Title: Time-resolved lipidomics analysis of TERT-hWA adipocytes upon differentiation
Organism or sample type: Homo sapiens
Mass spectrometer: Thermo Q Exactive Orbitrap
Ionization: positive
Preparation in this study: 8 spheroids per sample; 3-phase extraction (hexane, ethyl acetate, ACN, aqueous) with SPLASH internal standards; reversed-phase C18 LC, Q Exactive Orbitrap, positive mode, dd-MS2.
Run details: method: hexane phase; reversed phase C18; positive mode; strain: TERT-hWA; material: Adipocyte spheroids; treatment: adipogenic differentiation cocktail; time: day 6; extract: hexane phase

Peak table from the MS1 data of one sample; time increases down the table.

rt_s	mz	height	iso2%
236	628.4999	1.4e5	-
236	387.2741	1.2e5	-
236	543.3513	1.2e5	-
236	386.1520	8.5e4	-
236	398.3996	7.7e4	-
236	362.8533	7.7e4	-
236	557.4142	7.1e4	-
236	326.3055	6.0e4	-
236	259.2057	5.7e4	-
236	282.2280	5.7e4	-
238	475.3747	1.3e5	-
238	377.3267	6.3e4	-
238	263.0816	5.1e4	-
238	536.1662	5.0e4	-
238	444.2876	4.9e4	-
238	488.7988	4.8e4	-
238	334.2952	4.6e4	-
238	318.1661	4.0e4	-
238	404.8203	3.4e4	-
238	655.3360	3.4e4	-
238	297.2791	3.2e4	-
241	357.2430	2.5e5	-
241	378.3582	1.6e5	-
241	256.2637	1.4e5	-
241	288.9222	1.3e5	-
241	468.3479	1.3e5	-
241	454.3317	1.3e5	-
241	290.8668	1.3e5	-
241	422.2904	4.9e4	-
241	295.2267	3.9e4	-
244	584.4737	1.6e5	-
244	372.8822	7.5e4	-
244	423.2900	3.8e4	-
244	272.1493	2.3e4	-
244	253.2164	2.3e4	-
247	430.3894	1.4e5	-
247	415.1866	4.6e4	-
247	349.2372	3.3e4	-
247	296.8629	2.8e4	-
247	566.8153	2.5e4	-
249	440.3163	1.2e5	-
249	398.2697	1.2e5	-
249	371.1014	4.6e4	-
249	654.3327	4.5e4	-
249	337.2352	3.5e4	-
249	344.3163	3.5e4	-
249	535.9024	3.3e4	-
249	450.3798	2.9e4	-
249	420.8120	2.8e4	-
249	258.9804	2.6e4	-
249	322.2953	2.5e4	-
249	659.5140	2.1e4	-
252	400.3790	2.3e5	-
252	405.1830	2.1e5	-
252	582.2079	1.7e5	30
252	380.2798	4.4e4	-
252	266.1389	2.6e4	-
252	299.2581	2.3e4	-
255	370.1288	2.5e4	-
255	309.2037	2.4e4	-
255	629.3703	2.2e4	-
258	370.3685	3.5e4	-
260	330.3004	1.9e5	-
260	313.2739	1.0e5	-
260	335.2557	7.0e4	-
260	295.2633	6.0e4	-
260	506.3291	3.3e4	-
260	375.0665	2.8e4	-
263	401.3053	1.9e5	-
263	490.3533	8.3e4	-
263	579.9290	2.7e4	-
263	257.2670	2.5e4	-
263	702.8639	2.2e4	-
263	378.3348	2.1e4	-
266	288.2324	1.7e5	-
266	486.3585	7.0e4	-
266	308.2945	5.8e4	-
266	430.4093	3.9e4	-
266	314.2328	2.3e4	-
266	408.7808	2.3e4	-
268	400.2850	8.6e4	-
268	282.2794	7.5e4	-
268	391.3414	6.2e4	-
268	295.9568	2.6e4	-
268	290.1349	2.5e4	-
268	510.4374	2.4e4	-
271	459.2665	2.1e5	-
271	476.2931	1.8e5	-
271	385.2355	5.7e4	-
271	349.3509	5.1e4	-
271	328.2482	2.3e4	-
271	505.3502	2.3e4	-
271	368.8718	2.2e4	-
271	488.7990	2.2e4	-
271	317.8857	2.1e4	-
274	470.3639	1.9e5	-
274	491.3744	6.2e4	-
274	498.2776	4.1e4	-
274	498.8283	3.6e4	-
274	364.8105	3.2e4	-
